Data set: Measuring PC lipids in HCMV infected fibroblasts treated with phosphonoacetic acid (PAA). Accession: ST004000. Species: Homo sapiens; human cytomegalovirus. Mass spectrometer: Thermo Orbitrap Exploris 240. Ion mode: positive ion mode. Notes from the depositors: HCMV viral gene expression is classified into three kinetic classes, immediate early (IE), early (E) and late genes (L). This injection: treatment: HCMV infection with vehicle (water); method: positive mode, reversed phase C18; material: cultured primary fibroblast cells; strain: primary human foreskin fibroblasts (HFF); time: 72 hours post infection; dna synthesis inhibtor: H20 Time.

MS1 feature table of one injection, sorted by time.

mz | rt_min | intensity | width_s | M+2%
947.9189 | 12.88 | 1.5e5 | 5 | -
918.8837 | 12.88 | 9.9e4 | 8 | -
300.0722 | 12.88 | 9.3e4 | 10 | -
738.5490 | 12.88 | 8.3e4 | 8 | -
700.2529 | 12.88 | 8.3e4 | 6 | -
237.1961 | 12.88 | 7.7e4 | 8 | -
778.7435 | 12.90 | 3.6e5 | 7 | -
918.8487 | 12.90 | 2.8e5 | 8 | -
743.6097 | 12.92 | 7.9e4 | 6 | -
1007.8789 | 12.92 | 6.9e4 | 6 | -
760.6965 | 12.93 | 7.8e4 | 5 | -
498.2435 | 12.93 | 6.4e4 | 10 | -
614.4830 | 12.93 | 6.4e4 | 7 | -
922.8793 | 12.95 | 6.6e5 | 6 | 28
936.8950 | 12.95 | 5.2e5 | 5 | -
950.9083 | 12.95 | 4.7e5 | 8 | -
1042.9649 | 12.95 | 8.1e4 | 7 | -
517.4464 | 12.95 | 7.1e4 | 18 | -
473.4392 | 12.95 | 7.0e4 | 15 | -
1029.9599 | 12.95 | 6.3e4 | 4 | -
998.9107 | 12.97 | 2.1e5 | 10 | -
798.7124 | 12.97 | 1.9e5 | 6 | -
885.7881 | 12.97 | 1.8e5 | 6 | -
944.8640 | 12.97 | 1.3e5 | 10 | -
570.4575 | 12.97 | 9.0e4 | 52 | -
956.8635 | 12.98 | 5.8e5 | 11 | -
945.8668 | 12.98 | 1.3e5 | 12 | -
1040.9576 | 13.00 | 2.2e5 | 11 | -
710.6806 | 13.00 | 1.7e5 | 6 | -
711.6844 | 13.00 | 1.3e5 | 5 | -
794.7715 | 13.00 | 1.1e5 | 9 | -
753.7311 | 13.00 | 9.4e4 | 5 | -
1026.9414 | 13.01 | 1.4e5 | 13 | -
948.8949 | 13.03 | 8.3e5 | 6 | -
804.7591 | 13.03 | 7.4e5 | 5 | -
976.9255 | 13.03 | 6.5e5 | 7 | 28
962.9107 | 13.03 | 5.4e5 | 7 | -
753.6519 | 13.03 | 5.3e5 | 5 | -
911.8036 | 13.03 | 3.1e5 | 7 | -
982.8798 | 13.03 | 2.1e5 | 11 | 43
436.3419 | 13.03 | 1.9e5 | 11 | -
769.6258 | 13.03 | 1.5e5 | 5 | -
1024.9259 | 13.03 | 1.2e5 | 10 | -
1052.9580 | 13.03 | 8.1e4 | 8 | -
1144.9319 | 13.03 | 6.9e4 | 5 | -
818.7750 | 13.05 | 5.3e5 | 6 | 15
1066.9729 | 13.05 | 1.2e5 | 7 | -
835.2392 | 13.05 | 1.0e5 | 44 | -
612.1824 | 13.05 | 7.1e4 | 19 | -
251.1642 | 13.05 | 7.0e4 | 13 | -
695.7213 | 13.08 | 7.9e4 | 12 | -
443.2197 | 13.08 | 7.2e4 | 10 | -
211.1937 | 13.08 | 6.2e4 | 13 | -
1016.9571 | 13.09 | 5.9e5 | 7 | 35
974.9104 | 13.09 | 5.4e5 | 7 | -
1002.9409 | 13.09 | 3.5e5 | 9 | 23
988.9266 | 13.09 | 3.3e5 | 8 | -
937.8191 | 13.09 | 1.8e5 | 6 | -
266.2226 | 13.11 | 6.9e4 | 20 | -
492.8831 | 13.11 | 6.6e4 | 9 | -
468.0050 | 13.13 | 8.5e4 | 44 | -
858.8058 | 13.14 | 4.9e5 | 6 | 22
844.7898 | 13.14 | 2.5e5 | 6 | -
838.8224 | 13.14 | 1.3e5 | 4 | -
970.8802 | 13.14 | 1.0e5 | 6 | -
596.6086 | 13.14 | 8.4e4 | 49 | -
816.7590 | 13.16 | 5.2e5 | 6 | -
830.7750 | 13.16 | 3.5e5 | 7 | -
779.6675 | 13.16 | 2.3e5 | 5 | -
1028.9589 | 13.16 | 2.1e5 | 10 | -
872.6515 | 13.16 | 1.2e5 | 22 | -
922.9158 | 13.16 | 1.2e5 | 5 | -
963.8346 | 13.16 | 1.0e5 | 5 | -
760.5842 | 13.16 | 9.1e4 | 64 | -
724.5336 | 13.16 | 8.9e4 | 19 | -
453.3667 | 13.16 | 8.7e4 | 55 | -
707.4911 | 13.16 | 8.1e4 | 16 | -
802.7257 | 13.16 | 7.6e4 | 4 | -
821.1902 | 13.16 | 6.2e4 | 7 | -
958.8793 | 13.17 | 6.2e5 | 9 | 26
699.2556 | 13.17 | 8.9e4 | 50 | -
754.7440 | 13.17 | 8.6e4 | 6 | -
575.1750 | 13.17 | 8.2e4 | 13 | -
685.4351 | 13.17 | 6.5e4 | 13 | -
238.1026 | 13.17 | 6.1e4 | 13 | -
1042.9735 | 13.19 | 2.6e5 | 9 | -
1000.9259 | 13.19 | 2.4e5 | 9 | -
740.7271 | 13.19 | 1.2e5 | 4 | -
920.8642 | 13.19 | 1.1e5 | 11 | -
624.2359 | 13.19 | 1.1e5 | 54 | -
994.8582 | 13.19 | 1.0e5 | 5 | -
906.8848 | 13.19 | 1.0e5 | 7 | -
227.2063 | 13.19 | 6.3e4 | 9 | -
864.8379 | 13.21 | 3.6e5 | 6 | -
934.9151 | 13.21 | 1.0e5 | 6 | -
467.3825 | 13.21 | 7.1e4 | 22 | -
668.6941 | 13.21 | 6.2e4 | 6 | -
948.9311 | 13.22 | 1.7e5 | 7 | -
1008.8947 | 13.22 | 1.2e5 | 13 | -
574.4461 | 13.22 | 8.9e4 | 15 | -
241.2219 | 13.22 | 7.9e4 | 10 | -
808.7905 | 13.24 | 7.9e5 | 6 | 21
780.7589 | 13.24 | 5.6e5 | 6 | 22
794.7746 | 13.24 | 4.7e5 | 6 | -
745.6254 | 13.24 | 1.5e5 | 5 | -
1119.9286 | 13.24 | 1.5e5 | 5 | -
804.7596 | 13.24 | 1.3e5 | 7 | -
240.2322 | 13.24 | 1.2e5 | 20 | -
800.7271 | 13.25 | 2.6e5 | 5 | -
801.7309 | 13.25 | 2.3e5 | 6 | -
762.7125 | 13.25 | 2.1e5 | 6 | -
842.7751 | 13.25 | 1.3e5 | 4 | -
946.8796 | 13.25 | 1.1e5 | 11 | -
890.8535 | 13.25 | 1.1e5 | 5 | -
838.8375 | 13.25 | 6.7e4 | 14 | -
876.8012 | 13.25 | 6.4e4 | 15 | -
1030.9696 | 13.25 | 6.3e4 | 11 | -
760.8226 | 13.27 | 7.8e4 | 13 | -
700.2534 | 13.27 | 7.1e4 | 15 | -
512.4153 | 13.29 | 7.6e4 | 20 | -
970.8580 | 13.30 | 1.0e5 | 5 | -
496.4198 | 13.30 | 7.8e4 | 14 | -
680.7029 | 13.30 | 7.6e4 | 24 | -
453.4779 | 13.30 | 7.2e4 | 31 | -
533.4025 | 13.30 | 6.6e4 | 23 | -
984.8948 | 13.32 | 2.3e5 | 11 | 38
251.1641 | 13.32 | 6.5e4 | 10 | -
792.7590 | 13.33 | 7.8e5 | 7 | -
834.8057 | 13.33 | 6.3e5 | 6 | 17
755.6677 | 13.33 | 4.4e5 | 7 | 15
1026.9427 | 13.33 | 9.7e4 | 10 | -
771.6416 | 13.33 | 9.2e4 | 5 | -
531.4621 | 13.33 | 8.9e4 | 42 | -
1068.9891 | 13.33 | 8.6e4 | 13 | -
705.4207 | 13.33 | 7.9e4 | 12 | -
778.7265 | 13.33 | 6.4e4 | 4 | -
950.9108 | 13.35 | 6.0e5 | 6 | 22
992.9574 | 13.35 | 5.8e5 | 6 | 34
806.7751 | 13.35 | 4.2e5 | 7 | -
964.9269 | 13.35 | 3.9e5 | 6 | 23
978.9416 | 13.35 | 3.7e5 | 6 | -
820.7905 | 13.35 | 3.3e5 | 6 | -
913.8188 | 13.35 | 1.1e5 | 5 | -
914.8221 | 13.35 | 1.1e5 | 4 | -
626.2819 | 13.35 | 8.3e4 | 9 | -
561.1590 | 13.35 | 7.0e4 | 11 | -
213.2042 | 13.38 | 1.0e5 | 54 | -
972.8963 | 13.38 | 9.8e4 | 7 | -
444.4046 | 13.38 | 7.9e4 | 16 | -
976.9263 | 13.40 | 2.8e5 | 7 | -
826.7435 | 13.40 | 1.8e5 | 6 | -
990.9422 | 13.40 | 1.6e5 | 7 | -
533.4392 | 13.40 | 1.0e5 | 13 | -
371.1013 | 13.40 | 1.0e5 | 10 | -
324.2467 | 13.40 | 9.0e4 | 20 | -
934.8797 | 13.42 | 6.5e5 | 7 | 25
468.3892 | 13.42 | 6.8e4 | 14 | -
1018.9725 | 13.43 | 2.9e5 | 8 | 32
355.0698 | 13.43 | 1.1e5 | 47 | -
544.1374 | 13.43 | 8.1e4 | 32 | -
1011.9152 | 13.43 | 8.1e4 | 12 | -
738.7118 | 13.45 | 1.7e5 | 6 | -
1016.9575 | 13.46 | 2.6e5 | 7 | -
803.7393 | 13.46 | 2.6e5 | 6 | -
797.6573 | 13.46 | 1.7e5 | 5 | -
965.8499 | 13.46 | 1.6e5 | 6 | -
217.1071 | 13.46 | 7.6e4 | 7 | -
209.0809 | 13.46 | 7.4e4 | 12 | -
550.4106 | 13.46 | 7.0e4 | 10 | -
680.7030 | 13.46 | 6.8e4 | 7 | -
832.7906 | 13.48 | 6.3e5 | 6 | -
781.6832 | 13.48 | 5.6e5 | 6 | -
1044.9889 | 13.48 | 5.0e5 | 8 | 22
846.8058 | 13.48 | 4.6e5 | 6 | -
1002.9421 | 13.48 | 4.3e5 | 6 | -
1030.9721 | 13.48 | 3.0e5 | 8 | -
485.4675 | 13.48 | 7.7e4 | 23 | -
685.4351 | 13.48 | 7.5e4 | 13 | -
300.0721 | 13.48 | 7.4e4 | 25 | -
760.8222 | 13.51 | 7.7e4 | 8 | -
575.1751 | 13.51 | 6.8e4 | 12 | -
1071.0052 | 13.53 | 2.7e5 | 7 | 34
764.7277 | 13.53 | 1.4e5 | 7 | -
806.7754 | 13.53 | 6.5e4 | 5 | -
986.9106 | 13.54 | 6.9e5 | 6 | 28
1042.9727 | 13.54 | 1.6e5 | 6 | -
447.3464 | 13.54 | 1.1e5 | 6 | -
802.7431 | 13.56 | 3.9e5 | 5 | -
1028.9576 | 13.56 | 2.6e5 | 7 | -
1056.9897 | 13.56 | 1.7e5 | 8 | -
1010.9107 | 13.56 | 1.0e5 | 13 | -
489.3130 | 13.56 | 9.7e4 | 8 | -
719.4364 | 13.56 | 7.5e4 | 13 | -
991.8658 | 13.56 | 7.2e4 | 4 | -
251.1642 | 13.56 | 6.6e4 | 18 | -
844.7904 | 13.58 | 1.2e5 | 5 | -
510.0522 | 13.58 | 9.4e4 | 40 | -
886.8381 | 13.58 | 8.3e4 | 6 | -
318.2445 | 13.58 | 7.6e4 | 35 | -
948.8959 | 13.59 | 9.2e4 | 5 | -
1059.0002 | 13.61 | 8.8e4 | 9 | -
221.1172 | 13.61 | 7.8e4 | 48 | -
210.1854 | 13.61 | 6.7e4 | 12 | -
712.4861 | 13.61 | 6.6e4 | 30 | -
211.1936 | 13.61 | 6.5e4 | 8 | -
498.2434 | 13.61 | 6.1e4 | 8 | -
1013.9285 | 13.62 | 1.3e5 | 13 | -
545.4391 | 13.62 | 7.5e4 | 34 | -
922.8580 | 13.64 | 4.3e5 | 5 | -
467.4936 | 13.64 | 8.2e4 | 7 | -
800.5946 | 13.64 | 7.6e4 | 9 | -
1006.9513 | 13.64 | 7.5e4 | 4 | -
471.2244 | 13.64 | 7.0e4 | 6 | -
582.8622 | 13.66 | 9.5e4 | 77 | -
610.6243 | 13.66 | 9.3e4 | 65 | -
217.1071 | 13.66 | 9.0e4 | 17 | -
556.4419 | 13.66 | 7.2e4 | 19 | -
1487.4218 | 13.67 | 6.2e5 | 5 | 54
948.8728 | 13.67 | 5.9e5 | 5 | 24
773.6569 | 13.67 | 4.4e5 | 6 | -
828.7590 | 13.67 | 3.3e5 | 5 | -
820.5210 | 13.67 | 2.0e5 | 7 | -
425.4463 | 13.67 | 1.3e5 | 19 | -
907.2601 | 13.67 | 8.5e4 | 66 | -
1148.9632 | 13.69 | 3.5e5 | 5 | -
1147.9585 | 13.69 | 2.9e5 | 6 | -
1492.3785 | 13.69 | 2.6e5 | 4 | 66
1012.9286 | 13.69 | 1.9e5 | 7 | -
423.3256 | 13.69 | 1.5e5 | 7 | -
592.4572 | 13.69 | 1.1e5 | 22 | -
468.3888 | 13.69 | 8.7e4 | 25 | -
893.6594 | 13.69 | 8.5e4 | 4 | -
386.3785 | 13.69 | 7.4e4 | 5 | -
311.2944 | 13.69 | 6.7e4 | 29 | -
467.3824 | 13.70 | 8.7e4 | 24 | -
443.2195 | 13.72 | 9.5e4 | 24 | -
936.8958 | 13.74 | 2.3e5 | 6 | -
578.4415 | 13.74 | 1.2e5 | 9 | -
444.4046 | 13.74 | 1.1e5 | 43 | -
978.9412 | 13.74 | 9.7e4 | 8 | -
530.4202 | 13.74 | 7.6e4 | 24 | -
668.6941 | 13.74 | 7.2e4 | 21 | -
862.8370 | 13.75 | 7.5e5 | 7 | 24
834.8057 | 13.75 | 5.9e5 | 7 | -
848.8217 | 13.75 | 4.5e5 | 7 | -
783.6987 | 13.75 | 4.0e5 | 7 | 25
806.7581 | 13.75 | 1.1e5 | 8 | -
497.3811 | 13.75 | 7.6e4 | 11 | -
562.4464 | 13.77 | 1.0e5 | 62 | -
547.4184 | 13.77 | 9.1e4 | 7 | -
1004.9585 | 13.78 | 3.5e5 | 7 | 34
1032.9869 | 13.78 | 2.8e5 | 9 | -
799.6726 | 13.78 | 1.4e5 | 6 | -
591.4364 | 13.78 | 1.0e5 | 21 | -
1047.0041 | 13.80 | 5.0e5 | 8 | 23
1018.9738 | 13.80 | 1.9e5 | 7 | -
967.8673 | 13.80 | 1.2e5 | 5 | -
624.8466 | 13.80 | 1.0e5 | 22 | -
938.8683 | 13.80 | 9.2e4 | 7 | -
896.8223 | 13.80 | 8.6e4 | 4 | -
707.4914 | 13.80 | 7.7e4 | 9 | -
1038.9415 | 13.80 | 6.8e4 | 11 | -
854.7755 | 13.82 | 2.9e5 | 6 | -
778.5539 | 13.82 | 1.1e5 | 23 | -
574.4464 | 13.82 | 6.7e4 | 8 | -
1073.0207 | 13.83 | 5.4e5 | 8 | 32
819.5168 | 13.83 | 3.0e5 | 40 | -
1034.9956 | 13.83 | 8.4e4 | 8 | -
705.4211 | 13.83 | 8.3e4 | 15 | -
266.2225 | 13.83 | 6.6e4 | 9 | -
210.1852 | 13.83 | 6.2e4 | 8 | -
1030.9735 | 13.85 | 5.0e5 | 7 | -
993.8815 | 13.85 | 1.4e5 | 6 | -
467.4934 | 13.85 | 8.4e4 | 15 | -
1059.0043 | 13.86 | 3.1e5 | 8 | 40
1044.9894 | 13.86 | 2.5e5 | 8 | -
488.8723 | 13.86 | 1.0e5 | 19 | -
766.7436 | 13.88 | 4.9e5 | 5 | -
804.7592 | 13.88 | 3.3e5 | 5 | -
850.8374 | 13.88 | 2.8e5 | 5 | -
1056.9889 | 13.88 | 2.1e5 | 6 | -
809.7946 | 13.88 | 2.0e5 | 5 | -
771.6988 | 13.88 | 2.0e5 | 6 | -
837.8251 | 13.88 | 1.2e5 | 5 | -
1071.0054 | 13.88 | 9.9e4 | 7 | -
862.6476 | 13.88 | 8.5e4 | 16 | -
561.4340 | 13.88 | 7.5e4 | 13 | -
575.1750 | 13.88 | 7.2e4 | 12 | -
804.6045 | 13.88 | 6.5e4 | 5 | -
1014.9422 | 13.90 | 4.9e5 | 7 | 29
1085.0201 | 13.90 | 1.5e5 | 6 | -
846.8062 | 13.90 | 1.1e5 | 5 | -
888.8531 | 13.90 | 9.0e4 | 6 | -
1099.0361 | 13.91 | 2.0e5 | 8 | 39
1086.0248 | 13.91 | 1.6e5 | 4 | -
431.2376 | 13.91 | 1.2e5 | 31 | -
724.5337 | 13.91 | 1.0e5 | 14 | -
700.2532 | 13.91 | 9.7e4 | 6 | -
211.1936 | 13.91 | 8.2e4 | 19 | -
1072.0098 | 13.93 | 9.8e4 | 7 | -
304.2289 | 13.93 | 8.5e4 | 6 | -
300.0722 | 13.93 | 7.6e4 | 33 | -
213.2043 | 13.93 | 6.9e4 | 12 | -
560.4958 | 13.93 | 6.5e4 | 8 | -
976.9266 | 13.94 | 9.1e4 | 8 | -
207.1856 | 13.94 | 6.5e4 | 29 | -
561.1595 | 13.94 | 6.3e4 | 6 | -
782.5659 | 13.94 | 6.3e4 | 7 | -
489.3128 | 13.96 | 9.9e4 | 21 | -
266.2226 | 13.96 | 7.3e4 | 8 | -
651.8661 | 13.96 | 6.9e4 | 8 | -
547.4184 | 13.98 | 7.9e4 | 7 | -
533.4389 | 13.98 | 7.8e4 | 14 | -
215.2198 | 13.98 | 6.4e4 | 14 | -
830.7751 | 13.99 | 2.1e5 | 6 | 32
611.1846 | 13.99 | 1.1e5 | 54 | -
872.8214 | 13.99 | 7.8e4 | 4 | -
835.2392 | 13.99 | 7.2e4 | 19 | -
614.4835 | 13.99 | 7.0e4 | 13 | -
453.4779 | 14.01 | 8.6e4 | 43 | -
544.1379 | 14.01 | 7.2e4 | 13 | -
950.8892 | 14.03 | 1.7e5 | 5 | -
591.4365 | 14.03 | 8.6e4 | 44 | -
558.4514 | 14.03 | 7.4e4 | 17 | -
946.9160 | 14.04 | 1.2e5 | 5 | -
498.2434 | 14.04 | 8.0e4 | 14 | -
1002.9408 | 14.04 | 7.6e4 | 7 | -
796.7903 | 14.06 | 6.3e5 | 5 | -
759.6988 | 14.06 | 2.9e5 | 6 | -
760.7023 | 14.06 | 2.7e5 | 5 | -
668.6932 | 14.06 | 8.6e4 | 11 | -
754.7432 | 14.07 | 3.6e5 | 6 | -
755.7464 | 14.07 | 3.4e5 | 5 | -
810.8066 | 14.07 | 2.6e5 | 6 | -
908.2568 | 14.07 | 1.0e5 | 13 | -
1040.9581 | 14.07 | 8.0e4 | 10 | -
856.7903 | 14.09 | 4.9e5 | 5 | -
1517.4705 | 14.09 | 4.6e5 | 4 | 62
1523.4286 | 14.09 | 2.5e5 | 4 | -
226.2165 | 14.09 | 2.3e5 | 18 | -
763.7314 | 14.09 | 2.1e5 | 5 | -
1171.0372 | 14.09 | 1.9e5 | 4 | -
898.8370 | 14.09 | 1.4e5 | 5 | -
921.6891 | 14.09 | 1.2e5 | 5 | -
680.7024 | 14.09 | 1.1e5 | 41 | -
906.2590 | 14.09 | 1.1e5 | 27 | -
251.1639 | 14.09 | 6.7e4 | 9 | -
807.7711 | 14.11 | 7.1e5 | 7 | -
801.6880 | 14.11 | 4.1e5 | 6 | -
1175.9907 | 14.11 | 3.9e5 | 5 | -
964.9266 | 14.11 | 3.8e5 | 6 | -
667.6899 | 14.11 | 2.7e5 | 10 | -
1548.4381 | 14.11 | 2.4e5 | 5 | -
1049.0192 | 14.11 | 2.0e5 | 5 | -
481.3982 | 14.11 | 1.8e5 | 20 | -
1035.0011 | 14.11 | 1.7e5 | 7 | -
1006.9731 | 14.11 | 1.0e5 | 4 | -
355.0698 | 14.11 | 1.0e5 | 46 | -
550.4099 | 14.11 | 8.0e4 | 43 | -
872.6517 | 14.12 | 1.1e5 | 13 | -
695.7220 | 14.12 | 1.0e5 | 8 | -
324.2466 | 14.12 | 1.0e5 | 18 | -
236.1726 | 14.12 | 8.8e4 | 22 | -
724.5336 | 14.14 | 1.1e5 | 8 | -
719.4361 | 14.14 | 1.0e5 | 9 | -
438.3786 | 14.14 | 7.7e4 | 66 | -
995.8966 | 14.14 | 7.5e4 | 6 | -
990.9415 | 14.15 | 7.3e5 | 7 | 26
443.2194 | 14.15 | 9.1e4 | 8 | -
1075.0359 | 14.17 | 3.6e5 | 7 | 27
1032.9892 | 14.17 | 3.2e5 | 7 | -
1061.0186 | 14.17 | 2.9e5 | 7 | 27
1047.0049 | 14.17 | 1.8e5 | 7 | -
806.7748 | 14.19 | 4.3e5 | 6 | -
848.8219 | 14.19 | 2.0e5 | 6 | -
811.7310 | 14.19 | 1.7e5 | 3 | -
1087.0363 | 14.19 | 1.6e5 | 8 | -
862.8369 | 14.19 | 1.4e5 | 8 | -
890.8682 | 14.19 | 1.3e5 | 5 | -
876.8521 | 14.19 | 9.3e4 | 7 | -
578.4412 | 14.19 | 8.0e4 | 29 | -
1016.9576 | 14.20 | 5.6e5 | 8 | 36
882.8056 | 14.20 | 2.2e5 | 6 | -
1073.0201 | 14.20 | 2.0e5 | 5 | -
512.4154 | 14.20 | 7.6e4 | 117 | -
1101.0517 | 14.22 | 2.8e5 | 7 | -
1059.0048 | 14.22 | 2.5e5 | 8 | -
726.5019 | 14.22 | 1.1e5 | 6 | -
685.4355 | 14.22 | 8.4e4 | 10 | -
467.4933 | 14.22 | 6.6e4 | 13 | -
640.2978 | 14.23 | 1.6e5 | 42 | -
562.4017 | 14.23 | 1.1e5 | 39 | -
489.3131 | 14.23 | 8.2e4 | 5 | -
561.1592 | 14.23 | 7.9e4 | 10 | -
762.2180 | 14.23 | 6.9e4 | 9 | -
575.1748 | 14.23 | 6.8e4 | 22 | -
485.4671 | 14.23 | 6.3e4 | 7 | -
1088.0405 | 14.25 | 1.1e5 | 6 | -
383.3676 | 14.25 | 7.1e4 | 6 | -
488.8723 | 14.27 | 9.1e4 | 24 | -
